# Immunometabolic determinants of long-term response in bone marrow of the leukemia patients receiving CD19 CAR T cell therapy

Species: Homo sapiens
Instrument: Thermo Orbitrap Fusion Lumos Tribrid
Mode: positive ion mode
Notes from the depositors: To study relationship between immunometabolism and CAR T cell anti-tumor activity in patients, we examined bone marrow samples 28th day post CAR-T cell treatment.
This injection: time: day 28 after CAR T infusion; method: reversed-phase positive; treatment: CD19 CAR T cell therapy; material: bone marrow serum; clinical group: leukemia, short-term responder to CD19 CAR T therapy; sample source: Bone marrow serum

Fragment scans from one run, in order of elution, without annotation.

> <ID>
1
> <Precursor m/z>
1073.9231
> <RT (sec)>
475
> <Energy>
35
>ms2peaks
120.0803|29%
136.0751|24%
178.2894|37%
187.1073|100%
440.2124|17%
1015.9701|13%
1031.3948|13%
1050.1576|12%
1051.4844|14%
1062.8651|15%
1066.1294|13%
1071.0504|12%
1071.4194|16%
1072.0466|14%
1073.9214|66%

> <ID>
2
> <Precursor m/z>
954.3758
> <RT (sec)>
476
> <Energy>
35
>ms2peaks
120.0803|33%
136.0751|19%
178.2908|34%
187.1072|100%
918.1879|19%
938.0676|21%
941.3848|23%
947.8816|24%
949.8281|23%
952.5974|25%
954.3748|76%

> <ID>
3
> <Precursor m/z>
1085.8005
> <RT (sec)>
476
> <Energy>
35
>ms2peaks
120.0802|38%
136.0753|23%
169.0967|23%
178.2862|21%
288.1552|100%
1055.4934|20%
1063.9703|19%
1066.1149|28%
1083.4214|23%
1083.5542|29%
1083.7952|30%
1084.1704|41%
1085.7985|82%

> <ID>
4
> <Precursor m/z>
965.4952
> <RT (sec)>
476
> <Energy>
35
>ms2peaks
120.0803|46%
136.0752|34%
178.2853|100%
178.2952|28%
288.1549|80%
948.9594|26%
960.7682|27%
963.2706|37%
963.4927|31%
963.5991|45%
963.7108|53%
965.4980|66%

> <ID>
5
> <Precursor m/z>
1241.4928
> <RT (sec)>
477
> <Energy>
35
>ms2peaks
120.0803|6%
129.1017|6%
136.0752|7%
137.9256|4%
169.0966|7%
178.2825|6%
178.2925|11%
270.1442|5%
288.1548|17%
440.2138|7%
1234.1201|4%
1234.7671|7%
1237.9302|5%
1238.4662|5%
1238.7754|6%
1238.9274|5%
1239.1948|6%
1241.4869|100%

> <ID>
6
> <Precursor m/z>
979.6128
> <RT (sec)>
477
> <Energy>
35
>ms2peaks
120.0802|52%
129.1017|28%
136.0752|44%
147.0760|43%
178.2818|28%
178.2917|84%
248.1235|33%
416.2130|100%
898.2136|35%
925.2483|33%
970.1492|39%
975.5142|32%
977.6068|52%
977.7190|31%
977.8275|55%
977.9419|75%
978.0513|48%
979.6072|93%

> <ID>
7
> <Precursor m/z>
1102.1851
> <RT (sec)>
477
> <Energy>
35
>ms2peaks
120.0803|23%
136.0753|18%
147.0759|23%
178.2887|88%
248.1235|24%
416.2133|57%
417.2148|16%
1070.2830|22%
1097.8096|25%
1099.6832|21%
1100.0559|27%
1100.1897|17%
1100.5557|18%
1102.1843|100%

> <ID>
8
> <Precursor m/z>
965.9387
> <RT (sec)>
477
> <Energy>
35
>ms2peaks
120.0803|71%
129.1016|35%
136.0752|50%
288.1550|100%
440.2124|31%
948.8622|33%
956.3375|32%
960.3458|30%
961.4711|42%
961.8336|31%
963.3075|42%
963.5746|83%
963.7139|40%
963.9289|44%
964.0979|31%
965.9371|35%

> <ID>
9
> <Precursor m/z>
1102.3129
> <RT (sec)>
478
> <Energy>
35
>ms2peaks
120.0802|36%
136.0751|23%
147.0759|19%
178.2861|100%
248.1236|26%
416.2129|73%
417.2159|14%
440.2127|18%
702.3408|20%
1085.0837|23%
1089.0148|18%
1099.5601|14%
1099.8042|21%
1099.9291|34%
1100.0541|26%
1100.1754|15%
1100.3024|27%
1102.3112|87%

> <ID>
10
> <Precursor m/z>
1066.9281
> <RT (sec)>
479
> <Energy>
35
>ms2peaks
120.0803|30%
129.1017|15%
136.0753|27%
149.6156|15%
169.0967|15%
270.1446|15%
288.1553|72%
440.2138|16%
574.2828|13%
1064.0277|16%
1064.4254|26%
1064.5531|39%
1064.6787|21%
1064.8009|17%
1064.9407|18%
1065.0583|19%
1065.1837|16%
1066.9305|100%

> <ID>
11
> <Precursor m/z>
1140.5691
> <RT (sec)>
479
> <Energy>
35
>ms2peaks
120.0803|13%
136.0752|10%
178.2892|26%
227.0479|15%
248.1236|17%
384.0788|54%
385.0817|10%
416.2134|35%
428.0685|17%
1134.8175|10%
1134.9406|18%
1135.0701|24%
1135.1937|23%
1135.3170|17%
1135.5682|21%
1135.6947|11%
1138.3126|11%
1140.5671|100%

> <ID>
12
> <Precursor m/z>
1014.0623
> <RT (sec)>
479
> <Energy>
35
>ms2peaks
120.0804|28%
136.0753|25%
147.0759|23%
178.2838|41%
178.2939|26%
227.0482|17%
248.1235|24%
384.0786|100%
398.2030|16%
416.2133|64%
428.0681|21%
1007.5448|15%
1009.1757|21%
1011.9371|15%
1012.0511|23%
1012.1724|24%
1012.3923|16%
1014.0565|89%

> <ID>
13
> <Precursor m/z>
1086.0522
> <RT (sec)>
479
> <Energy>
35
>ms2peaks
120.0803|21%
136.0752|13%
149.6003|16%
149.6102|23%
149.6205|23%
149.6303|12%
288.1548|49%
1034.5554|12%
1076.1676|12%
1079.2941|12%
1081.2773|12%
1081.5535|19%
1083.5430|14%
1083.6752|14%
1083.7947|14%
1083.9247|30%
1084.3054|26%
1086.0504|100%

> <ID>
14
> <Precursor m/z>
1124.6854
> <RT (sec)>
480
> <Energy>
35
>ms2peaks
120.0803|20%
136.0753|15%
178.2911|47%
227.0478|18%
288.1549|34%
299.1388|15%
384.0783|67%
385.0811|15%
428.0684|18%
1040.6365|13%
1087.8544|18%
1112.7159|29%
1118.9272|14%
1119.0588|15%
1119.1790|28%
1119.8159|18%
1123.0662|19%
1124.6832|100%

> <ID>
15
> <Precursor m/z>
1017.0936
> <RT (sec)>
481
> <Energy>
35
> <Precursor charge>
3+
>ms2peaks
120.0803|100%
129.1017|62%
136.0752|60%
138.0544|17%
169.0964|16%
178.2886|94%
288.1555|16%
416.2141|19%
972.0975|18%
1009.0031|21%
1009.3508|17%
1021.5137|24%
1065.9083|18%
1071.9482|23%
1089.5697|18%
1090.6027|16%
1112.4076|19%
1115.9277|20%

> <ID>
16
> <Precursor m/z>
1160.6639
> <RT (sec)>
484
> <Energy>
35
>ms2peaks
120.0803|24%
136.0754|18%
147.0759|26%
178.2853|57%
178.2950|13%
248.1235|34%
270.1440|15%
398.2020|15%
416.2133|100%
417.2165|22%
702.3403|28%
815.4228|13%
1156.6384|18%
1156.8562|14%
1158.5654|18%
1158.8105|17%
1158.9308|14%
1160.6545|61%

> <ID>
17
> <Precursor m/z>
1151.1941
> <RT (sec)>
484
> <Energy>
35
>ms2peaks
120.0803|49%
127.8864|16%
136.0752|40%
147.0760|30%
169.0966|22%
178.2890|74%
248.1234|31%
270.1442|23%
288.1550|86%
398.2026|18%
416.2133|100%
417.2159|19%
702.3404|29%
1145.1155|17%
1146.9097|16%
1147.1415|19%
1147.9789|22%
1149.5941|25%

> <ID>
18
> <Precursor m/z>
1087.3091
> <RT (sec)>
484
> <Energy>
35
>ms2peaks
120.0803|27%
130.0493|13%
136.0751|25%
147.0759|29%
178.2845|56%
178.2943|26%
248.1233|41%
398.2023|22%
416.2130|100%
417.2163|22%
684.3273|12%
702.3394|27%
815.4240|21%
1082.3209|11%
1082.8053|18%
1084.4254|14%
1085.3984|12%

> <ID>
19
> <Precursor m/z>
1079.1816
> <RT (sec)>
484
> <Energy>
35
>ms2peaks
120.0802|71%
136.0751|61%
147.0759|27%
178.2846|100%
178.2945|40%
248.1232|34%
270.1437|30%
288.1549|97%
416.2129|88%
417.2158|28%
574.2814|32%
702.3430|36%
1069.8429|34%
1073.5669|29%
1073.7373|27%
1074.4839|27%
1076.8674|27%
1077.4260|28%

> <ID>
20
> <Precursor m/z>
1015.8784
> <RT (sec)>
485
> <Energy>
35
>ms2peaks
120.0803|53%
136.0752|44%
147.0758|22%
178.2874|100%
248.1236|22%
270.1434|17%
288.1552|48%
416.2134|68%
574.2833|16%
702.3395|25%
1011.1660|19%
1012.0422|19%
1013.5206|35%
1015.8687|64%

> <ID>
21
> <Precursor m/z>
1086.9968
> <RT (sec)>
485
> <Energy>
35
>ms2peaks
120.0803|35%
136.0753|28%
147.0759|28%
178.2848|100%
178.2948|31%
248.1234|33%
416.2134|87%
417.2159|22%
702.3403|33%
1078.4132|20%
1081.1935|22%
1082.4412|18%
1082.5743|18%
1083.8351|24%
1084.6268|19%
1084.7418|20%
1084.9332|24%
1085.1548|20%

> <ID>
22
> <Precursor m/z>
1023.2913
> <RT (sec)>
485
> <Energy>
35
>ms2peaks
120.0803|51%
136.0752|33%
147.0759|43%
149.5943|16%
149.6038|32%
149.6139|39%
149.6242|28%
149.6335|16%
248.1235|39%
398.2025|13%
416.2134|100%
417.2148|16%
702.3408|32%
758.1761|17%
1018.6570|14%
1021.3995|18%

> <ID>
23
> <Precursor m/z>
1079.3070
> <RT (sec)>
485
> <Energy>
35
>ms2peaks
120.0803|61%
136.0753|54%
147.0761|36%
178.2837|96%
178.2938|71%
248.1236|39%
288.1550|97%
398.2029|25%
416.2130|100%
556.2717|24%
574.2814|30%
702.3401|42%
1068.0281|25%
1076.2389|41%
1076.3588|23%
1079.3038|100%

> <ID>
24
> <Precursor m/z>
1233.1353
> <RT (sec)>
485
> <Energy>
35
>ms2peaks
120.0803|38%
136.0753|28%
147.0759|26%
169.0966|27%
178.2822|46%
178.2921|94%
248.1232|37%
270.1443|30%
288.1550|99%
398.2019|23%
416.2131|100%
417.2159|25%
702.3412|30%
1224.7157|24%
1226.4806|26%
1228.1284|48%
1229.0659|23%
1229.7554|24%

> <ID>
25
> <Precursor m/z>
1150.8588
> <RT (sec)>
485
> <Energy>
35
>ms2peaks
120.0803|25%
136.0751|26%
147.0759|16%
178.2861|100%
248.1237|21%
288.1549|44%
416.2128|56%
1139.0497|15%
1144.1752|23%
1144.3999|20%
1145.7941|16%
1147.1693|16%
1147.6351|18%
1148.1215|27%
1148.2424|17%
1148.7225|19%
1149.1250|16%

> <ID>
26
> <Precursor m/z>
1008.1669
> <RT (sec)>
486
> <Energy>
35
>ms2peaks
120.0804|71%
136.0752|49%
169.0967|26%
178.2845|89%
178.2944|41%
270.1443|34%
288.1551|100%
556.2719|23%
574.2829|39%
1000.5107|23%
1001.2831|25%
1005.2266|37%
1005.5139|37%

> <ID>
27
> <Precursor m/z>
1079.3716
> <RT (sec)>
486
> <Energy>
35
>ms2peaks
120.0804|51%
136.0752|56%
147.0760|28%
178.2911|100%
248.1234|41%
270.1440|28%
288.1550|88%
416.2130|89%
574.2809|23%
702.3408|41%
1070.7451|25%
1075.3840|25%
1075.6783|28%
1076.5028|23%
1076.9392|23%
1077.3690|31%
1077.7506|27%

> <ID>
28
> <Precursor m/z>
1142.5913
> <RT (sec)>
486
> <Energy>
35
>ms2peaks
120.0802|26%
136.0752|25%
169.0966|14%
178.2851|46%
178.2949|13%
270.1443|23%
288.1549|100%
289.1582|12%
574.2817|20%
816.4077|11%
1125.3215|12%
1134.5123|11%
1136.3682|18%
1138.5786|11%
1138.7924|13%
1139.6438|13%
1140.3102|12%
1142.5909|91%

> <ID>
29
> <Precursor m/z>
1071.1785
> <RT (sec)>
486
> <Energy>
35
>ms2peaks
120.0803|42%
136.0751|36%
178.2865|94%
270.1441|21%
288.1549|100%
556.2706|15%
574.2813|20%
1025.7628|19%
1060.5428|16%
1063.7274|17%
1066.1327|23%
1067.0455|26%
1068.4303|17%
1068.7312|17%
1069.0685|15%

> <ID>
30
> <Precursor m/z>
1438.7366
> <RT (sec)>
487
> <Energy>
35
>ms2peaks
147.0760|16%
159.8395|13%
159.8486|14%
159.8579|14%
169.0967|25%
178.2835|30%
178.2935|24%
248.1238|26%
270.1445|26%
288.1553|75%
289.1587|12%
398.2035|23%
416.2141|100%
417.2169|21%
1428.7639|16%
1434.8760|12%
1436.8949|12%
1437.0796|21%
